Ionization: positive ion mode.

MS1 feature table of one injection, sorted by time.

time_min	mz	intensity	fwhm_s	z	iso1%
4.22	357.137	3.9e3	4	-	-
4.23	745.708	3.7e3	3	3	132
4.23	272.933	9.0e3	29	-	-
4.25	307.180	6.4e3	3	1	26
4.25	239.966	9.5e3	11	-	-
4.26	314.137	5.3e3	3	-	-
4.27	290.074	7.7e3	4	-	-
4.28	292.073	3.8e3	3	-	-
4.29	202.216	9.9e3	3	1	14
4.29	881.781	5.2e3	3	3	80
4.29	910.473	3.9e3	3	-	-
4.30	952.493	3.7e3	3	3	113
4.31	987.742	9.0e3	3	2	84
4.31	988.493	5.4e3	3	-	-
4.31	987.995	1.1e4	2	1	16
4.31	165.046	4.2e3	101	-	-
4.31	987.490	4.1e3	3	-	-
4.31	245.138	3.6e3	4	-	-
4.34	272.936	9.0e3	3	-	-
4.35	199.182	2.1e4	3	1	12
4.35	262.236	6.1e3	3	-	-
4.35	271.063	4.4e3	3	-	-
4.35	171.992	4.4e3	147	-	-
4.38	879.418	3.7e3	2	2	98
4.39	860.447	1.1e4	3	2	87
4.39	586.619	7.9e3	3	3	91
4.39	871.436	4.5e3	3	2	71
4.39	163.074	3.9e3	4	-	-
4.40	245.135	6.8e3	2	-	-
4.40	246.151	1.6e4	4	-	-
4.42	282.907	4.0e3	10	-	-
4.45	215.092	4.4e3	107	-	-
4.45	282.903	4.0e3	3	-	-
4.46	169.045	5.1e3	162	-	-
4.48	901.828	3.9e3	4	-	-
4.48	901.708	4.2e3	3	-	-
4.51	188.918	9.9e3	1	-	-
4.51	280.099	7.9e3	2	-	-
4.52	927.472	4.9e3	3	-	-
4.53	257.975	5.3e3	52	-	-
4.53	927.214	3.9e3	4	-	-
4.53	927.341	4.0e3	2	-	-
4.54	181.121	3.9e3	4	-	-
4.55	261.110	4.7e3	12	-	-
4.56	557.218	4.5e3	3	1	33
4.60	287.173	1.0e4	3	1	15
4.60	282.907	4.3e3	5	-	-
4.60	265.190	3.7e3	3	-	-
4.62	231.907	6.9e3	112	-	-
4.62	255.945	1.8e4	61	-	-
4.62	316.247	1.0e4	3	1	17
4.62	367.135	8.2e3	3	1	16
4.63	250.177	9.1e3	4	-	-
4.64	255.942	1.7e4	10	-	-
4.64	185.115	4.2e3	3	-	-
4.65	301.076	4.8e3	62	-	-
4.68	362.192	5.0e3	4	-	-
4.68	219.896	4.4e3	61	-	-
4.69	344.874	4.0e3	194	-	-
4.69	365.170	2.0e4	3	1	14
4.69	271.184	8.6e3	4	1	14
4.69	343.188	4.5e3	3	-	-
4.70	282.907	4.2e3	5	-	-
4.71	344.212	4.4e3	3	-	-
4.73	185.022	4.3e3	5	-	-
4.73	308.126	4.4e3	3	-	-
4.75	418.261	6.2e3	3	1	25
4.78	141.958	4.6e3	3	-	-
4.78	359.289	6.7e3	3	1	19
4.78	156.040	6.2e3	202	-	-
4.78	260.169	5.2e3	3	-	-
4.78	185.022	4.4e3	4	-	-
4.78	256.954	3.7e3	8	-	-
4.81	282.907	4.5e3	7	-	-
4.83	232.927	1.0e4	218	-	-
4.84	418.261	4.9e3	3	1	26
4.85	255.942	1.7e4	5	-	-
4.85	256.951	3.7e3	6	-	-
4.86	309.131	7.7e3	3	1	16
4.86	365.279	6.0e3	3	1	19
4.86	365.274	5.0e3	3	1	23
4.87	184.002	1.2e4	216	-	-
4.87	82.014	4.4e3	140	-	-
4.89	199.186	4.2e3	3	-	-
4.90	185.114	4.1e3	15	-	-
4.91	208.943	4.5e3	147	-	-
4.94	318.300	3.9e3	3	1	28
4.94	255.942	1.7e4	5	-	-
4.96	344.220	3.9e3	3	-	-
4.97	282.907	4.7e3	3	-	-
4.99	385.305	7.7e3	4	1	26
4.99	288.287	6.7e3	6	-	-
4.99	245.077	5.3e3	3	-	-
5.01	88.953	1.7e4	2	-	-
5.01	198.940	1.4e4	90	-	-
5.01	280.100	8.4e3	2	-	-
5.01	345.884	7.9e3	2	-	-
5.01	100.112	4.8e3	1	-	-
5.01	192.942	4.3e3	2	-	-
5.02	167.012	2.0e4	203	-	-
5.02	255.945	2.0e4	1	-	-
5.03	272.257	6.9e3	3	-	-
5.04	218.151	5.1e3	160	-	-
5.04	254.249	4.3e3	4	1	18
5.09	465.344	4.0e3	3	1	24
5.10	443.233	5.7e3	3	1	30
5.10	244.261	4.4e3	3	1	25
5.11	491.228	2.0e4	2	1	23
5.11	537.204	1.2e4	3	1	19
5.11	535.205	1.0e4	3	1	24
5.11	318.104	7.1e3	4	1	16
5.17	348.989	4.1e3	4	-	-
5.17	348.214	4.1e3	4	-	-
5.17	350.987	3.8e3	4	-	-
5.18	90.507	4.5e3	5	-	-
5.19	419.240	3.9e3	3	1	23
5.19	158.961	8.2e3	153	-	-
5.20	256.299	5.7e3	3	1	18
5.20	90.526	4.9e3	2	-	-
5.21	388.306	5.9e3	4	1	28
5.21	126.989	4.6e3	183	-	-
5.22	255.945	1.8e4	12	-	-
5.23	228.270	5.1e3	1	-	-
5.23	714.983	8.1e3	3	3	107
5.25	272.933	1.0e4	103	-	-
5.26	165.046	3.8e3	53	2	15
5.27	238.216	4.3e3	3	-	-
5.28	255.942	1.8e4	7	-	-
5.28	239.966	1.1e4	130	-	-
5.29	462.343	8.7e3	3	-	-
5.30	282.903	4.9e3	2	-	-
5.30	369.350	4.5e3	17	-	-
5.31	134.117	8.2e3	237	-	-
5.32	257.975	4.7e3	31	-	-
5.32	174.127	1.3e4	3	1	15
5.33	298.273	5.1e3	3	-	-
5.34	255.945	1.6e4	2	-	-
5.34	209.190	4.3e3	5	1	18
5.35	324.236	8.5e3	3	1	24
5.36	256.954	3.8e3	2	-	-
5.40	282.903	4.9e3	7	-	-
5.40	453.169	6.5e3	7	-	-
5.41	514.315	3.6e3	4	1	35
5.42	437.193	1.8e4	4	1	23
5.42	415.211	6.2e3	4	1	27
5.44	268.261	8.5e3	3	1	20
5.44	362.173	4.6e3	4	1	29
5.45	238.109	1.6e4	3	2	23
5.45	112.978	1.2e4	175	-	-
5.45	307.128	7.6e3	3	1	18
5.45	325.138	7.4e3	3	1	15
5.45	159.076	7.3e3	3	-	-
5.45	482.323	4.8e3	3	1	33
5.45	521.216	4.2e3	3	1	31
5.46	255.942	1.6e4	4	-	-
5.47	288.200	1.3e4	3	-	-
5.49	337.233	4.2e3	6	-	-
5.49	293.207	7.5e3	6	1	16
5.50	370.295	1.2e4	3	-	-
5.50	395.325	4.7e3	4	1	31
5.51	88.954	1.8e4	2	-	-
5.51	101.951	9.8e3	1	-	-
5.51	280.100	8.9e3	1	-	-
5.51	273.955	8.7e3	39	-	-
5.51	345.883	7.4e3	1	-	-
5.51	192.941	3.9e3	2	-	-
5.52	539.208	1.2e4	4	1	24
5.52	457.230	5.8e3	3	-	-
5.53	255.945	1.9e4	14	-	-
5.54	272.200	9.5e3	4	1	20
5.54	258.278	4.6e3	3	-	-
5.55	318.301	8.7e3	4	1	21
5.55	256.171	3.9e3	3	-	-
5.57	255.942	1.6e4	12	-	-
5.58	256.954	4.0e3	17	-	-
5.59	440.335	5.0e3	3	1	30
5.60	455.385	1.3e4	3	-	-
5.60	627.533	3.7e3	13	1	51
5.61	256.951	3.7e3	4	-	-
5.62	382.315	8.4e3	3	1	25
5.62	175.131	5.9e3	4	-	-
5.62	468.308	2.0e4	3	1	20
5.62	321.131	5.7e3	4	1	19
5.62	104.106	4.8e3	6	-	-
5.62	253.629	3.8e3	3	-	-
5.63	282.277	1.5e4	3	-	-
5.64	263.201	1.0e4	3	-	-
5.65	396.310	1.1e4	3	1	23
5.68	494.321	8.4e3	3	1	24
5.68	350.252	5.5e3	5	1	33
5.69	494.326	8.4e3	3	1	24
5.73	322.270	1.9e4	3	1	19
5.73	252.269	1.1e4	3	-	-
5.73	264.268	8.2e3	3	-	-
5.74	384.241	4.7e3	3	1	33
5.74	306.296	3.9e3	3	-	-
5.74	149.060	5.8e3	3	-	-
5.76	255.945	1.5e4	3	-	-
5.76	393.260	6.7e3	4	1	21
5.77	452.275	1.6e4	3	-	-
5.79	61.008	5.4e3	190	-	-
5.79	282.907	4.5e3	7	-	-
5.80	255.942	1.5e4	6	-	-
5.80	266.638	1.4e4	4	-	-
5.80	82.014	4.0e3	80	-	-
5.80	104.106	1.7e4	3	1	5
5.80	266.641	1.4e4	4	-	-
5.80	516.306	6.2e3	3	1	24
5.80	578.276	4.3e3	3	1	33
5.81	242.285	1.6e4	4	-	-
5.82	267.143	3.8e3	5	-	-
5.83	502.293	1.9e4	4	1	24
5.83	255.193	1.6e4	3	-	-
5.84	258.278	7.3e3	3	-	-
5.84	277.236	5.4e3	3	-	-
5.84	432.418	4.8e3	3	1	31
5.84	255.945	1.5e4	5	-	-
5.85	361.272	7.0e3	7	1	25
5.85	321.261	1.2e4	4	-	-
5.86	321.265	1.2e4	3	-	-
5.86	325.197	3.7e3	4	-	-
5.86	511.155	1.4e4	4	1	24
5.86	527.131	9.8e3	4	1	26
5.86	265.216	4.5e3	4	-	-
5.86	256.299	4.4e3	4	-	-
5.89	284.292	6.4e3	4	-	-
5.89	282.907	4.1e3	3	-	-
5.90	415.352	1.7e4	3	1	23
5.90	391.244	4.5e3	5	-	-
5.91	279.647	7.4e3	3	-	-
5.91	282.903	4.1e3	4	-	-
5.92	291.646	6.2e3	3	-	-
5.95	442.351	1.7e4	4	1	25
5.95	395.277	4.8e3	4	1	23
5.96	482.324	5.3e3	3	-	-
5.97	526.291	1.8e4	3	1	24
5.97	570.283	5.3e3	5	1	31
5.98	603.293	1.2e4	4	-	-
5.98	522.281	1.1e4	3	1	22
5.98	302.213	4.1e3	4	-	-
5.99	568.338	1.6e4	4	1	28
5.99	659.248	6.8e3	4	1	31
5.99	540.238	6.0e3	4	-	-
5.99	361.273	5.9e3	4	-	-
5.99	643.281	5.4e3	5	1	34
5.99	303.645	4.3e3	4	2	33
5.99	546.281	9.6e3	3	1	28
5.99	473.198	4.6e3	4	1	22
5.99	337.271	4.3e3	6	-	-
6.00	479.185	9.7e3	4	1	21
6.00	497.197	7.7e3	3	1	21
6.00	524.276	7.2e3	4	-	-
6.01	540.244	5.9e3	4	-	-
6.01	330.125	4.1e3	5	2	39
6.01	88.953	1.5e4	2	-	-
6.01	345.885	5.9e3	2	-	-
6.01	558.290	5.9e3	1	-	-
6.02	566.322	1.7e4	3	1	26
6.02	457.399	1.4e4	3	-	-
6.02	604.293	1.4e4	4	1	33
6.02	459.355	1.4e4	4	1	27
6.02	280.150	1.2e4	4	-	-
6.02	628.290	7.4e3	4	1	32
6.02	520.575	7.3e3	2	-	-
6.02	431.313	6.2e3	4	1	32
6.02	321.624	6.1e3	4	2	35
6.02	621.286	4.2e3	3	-	-
6.02	333.623	4.2e3	3	2	37
6.04	369.350	1.1e4	71	-	-
6.05	282.907	4.4e3	2	-	-
6.06	472.341	3.7e3	3	-	-
6.09	272.936	8.0e3	3	-	-
6.10	156.041	4.4e3	60	-	-
6.11	272.933	8.4e3	23	-	-
6.11	386.325	6.6e3	3	1	24
6.12	235.169	1.5e4	3	-	-
6.12	255.945	1.4e4	37	-	-
6.13	282.903	4.1e3	3	-	-
6.14	528.306	5.0e3	3	1	30
6.14	424.553	3.9e3	3	-	-
6.15	395.276	6.3e3	4	1	22
6.15	570.354	6.2e3	3	1	32
6.16	546.352	5.1e3	2	1	29
6.16	319.223	4.0e3	5	-	-
6.16	104.106	1.6e4	4	1	7
6.16	335.189	5.4e3	5	-	-
6.17	286.310	1.3e4	4	1	21
6.17	518.322	8.1e3	3	1	27
6.17	268.301	6.7e3	4	-	-
6.17	267.648	1.2e4	4	2	28
6.21	257.210	3.8e3	4	-	-
6.21	282.903	4.0e3	4	-	-
6.22	474.357	4.1e3	3	1	34
6.22	480.309	1.7e4	5	1	24
6.24	359.184	7.0e3	3	1	24
6.24	332.333	5.2e3	3	1	27
6.24	301.075	4.0e3	61	-	-
6.24	412.341	4.0e3	3	-	-
6.24	398.325	3.6e3	4	1	27
6.24	504.309	9.1e3	4	1	29
6.24	332.328	6.0e3	4	-	-
6.24	363.288	5.3e3	5	-	-
6.25	796.539	1.3e4	4	1	38
6.25	285.221	4.7e3	4	-	-
6.26	548.296	1.1e4	5	1	26
6.26	757.469	9.3e3	3	-	-
6.26	292.655	7.0e3	3	2	34
6.26	231.910	4.6e3	3	-	-
6.27	305.244	3.7e3	4	1	23
6.27	151.096	6.8e3	3	-	-
6.27	297.261	4.0e3	3	-	-
6.27	316.230	3.8e3	5	-	-
6.28	336.308	1.1e4	4	1	19
6.28	329.209	6.2e3	3	1	19
6.28	375.207	3.7e3	3	1	23
6.28	530.322	7.8e3	5	1	26
6.28	380.336	3.9e3	4	-	-
6.30	685.391	5.6e3	4	-	-
6.30	664.725	5.1e3	2	-	-
6.31	524.297	1.1e4	4	1	24
6.31	647.436	7.6e3	5	-	-
6.31	309.624	1.9e4	4	2	30
6.31	496.744	1.4e4	2	-	-
6.31	597.280	1.2e4	3	1	29
6.31	478.327	1.2e4	4	1	23
6.31	515.313	1.1e4	2	2	53
6.31	534.294	7.7e3	2	-	-
6.31	459.246	6.9e3	3	-	-
6.31	268.656	6.2e3	2	-	-
6.32	339.288	2.0e4	5	1	20
6.32	276.654	1.8e4	4	-	-
6.32	641.365	7.1e3	4	-	-
6.32	301.635	6.2e3	4	2	47
6.32	564.314	5.7e3	3	1	37
6.32	603.294	3.9e3	3	-	-
6.32	480.307	1.6e4	3	-	-
6.32	620.690	1.2e4	3	-	-
6.32	603.408	1.0e4	4	-	-
6.32	648.457	3.8e3	4	1	36
6.33	444.371	1.0e4	2	-	-
6.33	277.154	5.3e3	2	-	-
6.34	576.655	1.8e4	3	-	-
6.34	544.335	7.6e3	3	1	25
6.34	604.432	5.5e3	2	1	31
6.34	559.382	1.5e4	4	-	-
6.34	280.657	1.2e4	2	2	29
6.35	280.653	1.3e4	3	2	28
6.35	515.358	1.9e4	4	-	-
6.35	365.135	1.3e4	8	1	21
6.35	532.620	1.3e4	3	-	-
6.35	560.411	6.6e3	3	1	30
6.36	553.313	9.0e3	4	1	26
6.36	299.162	1.2e4	3	1	12
6.36	516.383	7.9e3	4	1	31
6.36	483.204	6.0e3	3	-	-
6.37	509.286	7.4e3	4	1	26
6.37	488.583	5.6e3	3	-	-
6.37	399.453	3.8e3	3	-	-
6.37	337.105	7.2e3	5	-	-
6.38	472.360	1.2e4	4	1	29
6.38	271.154	8.4e3	5	1	17
6.38	465.259	6.7e3	5	1	23
6.38	435.309	5.3e3	4	2	55
6.38	231.910	4.6e3	2	-	-
6.38	315.181	4.6e3	4	-	-
6.38	405.463	6.0e3	3	-	-
6.38	384.287	5.4e3	3	-	-
6.38	356.278	5.1e3	5	1	24
6.39	282.903	3.9e3	3	-	-
6.39	317.209	1.6e4	5	1	18
6.39	428.329	9.4e3	4	-	-
6.40	408.292	4.9e3	3	1	34
6.40	277.216	4.8e3	3	1	17
6.40	270.316	4.1e3	3	1	27
6.41	303.231	1.4e4	3	1	20
6.42	385.190	3.7e3	3	1	25
6.42	329.247	4.4e3	7	1	27
6.43	316.231	6.0e3	4	-	-
6.43	371.265	5.5e3	24	-	-
6.43	306.248	4.1e3	4	-	-
6.44	225.911	4.2e3	13	-	-
6.44	518.255	1.4e4	3	1	21
6.44	335.125	3.7e3	3	1	19
6.45	502.288	2.0e4	4	1	19
6.45	259.631	1.5e4	3	2	28
6.45	462.296	1.1e4	4	1	26
6.45	470.383	4.8e3	4	-	-
6.45	475.212	1.4e4	4	-	-
6.45	284.330	8.8e3	3	1	19
6.46	339.289	1.7e4	7	1	22
6.47	322.631	1.0e4	4	2	32
6.47	289.658	5.5e3	4	-	-
6.47	272.666	6.8e3	3	2	42
6.47	623.297	6.2e3	4	1	33
6.47	560.307	5.2e3	3	1	27
6.47	485.261	5.0e3	3	1	21
6.48	460.279	1.3e4	4	1	20
6.48	238.627	1.0e4	4	2	30
6.48	476.242	8.0e3	3	1	22
6.48	372.345	4.3e3	4	1	24
